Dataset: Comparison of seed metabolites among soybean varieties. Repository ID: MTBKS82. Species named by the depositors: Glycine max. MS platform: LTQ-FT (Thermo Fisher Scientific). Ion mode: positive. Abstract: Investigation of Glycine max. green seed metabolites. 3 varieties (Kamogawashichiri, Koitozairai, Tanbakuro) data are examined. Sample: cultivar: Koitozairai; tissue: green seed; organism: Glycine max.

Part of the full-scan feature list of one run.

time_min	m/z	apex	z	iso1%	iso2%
17.93	389.180	1.9e4	1	28	-
17.93	406.196	1.4e4	1	13	-
17.93	759.343	1.3e4	-	-	-
17.93	794.339	9.3e3	1	35	-
17.93	794.403	9.0e3	1	38	-
17.93	389.184	8.4e3	-	-	-
17.97	227.128	2.5e4	1	20	-
17.97	406.214	8.3e3	1	31	20
18.18	506.193	1.3e4	-	-	-
18.18	408.223	9.1e3	-	-	-
18.18	235.181	8.5e3	-	-	-
18.37	404.228	8.2e3	-	-	-
18.41	589.250	1.9e4	1	34	-
18.41	606.276	9.4e3	-	-	-
18.41	380.032	7.0e3	-	-	-
18.46	451.123	3.3e4	1	23	-
18.46	468.150	8.9e3	1	36	-
18.59	584.255	2.5e4	-	-	-
18.59	757.219	1.4e4	-	-	-
18.59	405.176	1.2e4	-	-	-
18.64	406.207	9.7e3	-	-	-
18.73	681.167	1.4e4	1	26	-
18.77	235.180	1.0e4	-	-	-
19.04	235.180	1.0e4	-	-	-
19.09	810.917	1.3e4	-	-	-
19.22	741.224	1.9e4	-	-	-
19.22	380.032	7.3e3	-	-	-
19.39	492.208	1.2e4	-	-	-
19.39	326.181	8.3e3	-	-	-
19.39	475.181	7.1e3	1	25	-
19.52	235.180	1.2e4	-	-	-
19.56	417.117	9.7e4	1	30	-
19.56	833.229	6.0e4	1	41	10
19.56	611.161	2.3e4	1	46	13
19.56	417.106	1.8e4	1	13	-
19.56	208.556	7.1e3	-	-	-
19.67	490.228	8.2e3	-	-	-
19.76	614.172	2.3e4	1	22	-
19.76	597.145	1.8e4	1	44	9
19.79	447.128	3.1e4	1	43	-
19.79	447.133	1.1e4	-	-	-
19.96	567.135	1.7e4	1	45	-
19.96	584.161	1.2e4	1	24	-
20.10	697.161	1.2e4	-	-	-
20.23	595.166	1.7e4	-	-	-
20.28	235.181	1.0e4	1	19	-
20.32	382.113	3.0e4	1	16	-
20.32	469.182	1.3e4	1	22	-
20.32	399.140	1.3e4	-	-	-
20.36	786.346	1.3e4	-	-	-
20.36	978.252	1.1e4	-	-	-
20.41	614.172	5.8e4	1	19	3
20.41	597.145	4.7e4	1	40	-
20.41	1210.310	7.4e3	-	-	-
20.45	519.113	4.2e4	1	20	-
20.45	235.180	1.1e4	-	-	-
20.45	1115.252	9.9e3	1	56	-
20.45	597.121	8.7e3	1	28	-
20.58	378.036	1.1e4	-	-	-
20.62	435.129	3.2e4	1	14	-
20.62	567.147	8.5e3	-	-	-
20.67	567.135	5.6e4	1	41	4
20.67	584.161	3.9e4	1	27	-
20.67	565.155	1.1e4	-	-	-
20.67	567.113	7.6e3	-	-	-
20.76	531.244	1.5e4	-	-	-
20.80	609.281	2.5e4	-	-	-
20.89	537.124	2.8e4	1	23	-
20.89	554.150	2.0e4	1	37	-
20.94	614.172	7.1e3	-	-	-
20.98	681.166	1.4e4	1	21	-
21.20	251.555	3.2e4	2	17	-
21.20	1005.096	1.7e4	1	48	14
21.20	1005.132	1.7e4	1	53	20
21.20	251.564	1.0e4	2	17	-
21.23	503.118	7.2e5	1	23	2
21.23	1005.231	2.6e5	1	58	22
21.23	503.101	9.0e4	1	12	4
21.23	251.557	3.1e4	2	18	-
21.23	251.559	2.9e4	-	-	-
21.23	504.105	1.9e4	1	18	-
21.23	502.600	1.1e4	-	-	-
21.23	502.608	9.2e3	-	-	-
21.26	251.561	2.7e4	-	-	-
21.26	378.035	1.6e4	-	-	-
21.26	235.180	1.3e4	-	-	-
21.26	251.565	9.6e3	2	18	-
21.29	533.129	8.6e4	1	53	4
21.29	1035.240	5.8e4	1	42	18
21.29	533.101	1.1e4	-	-	-
21.32	533.110	1.9e4	1	32	-
21.32	733.246	1.4e4	1	46	-
21.32	533.091	1.2e4	-	-	-
21.32	533.142	1.0e4	-	-	-
21.45	667.298	3.7e4	1	23	-
21.49	609.218	1.3e4	1	19	-
21.57	503.191	3.2e4	1	18	-
21.57	380.032	8.7e3	-	-	-
21.64	433.113	2.3e5	1	15	2
21.64	865.218	7.6e4	1	33	9
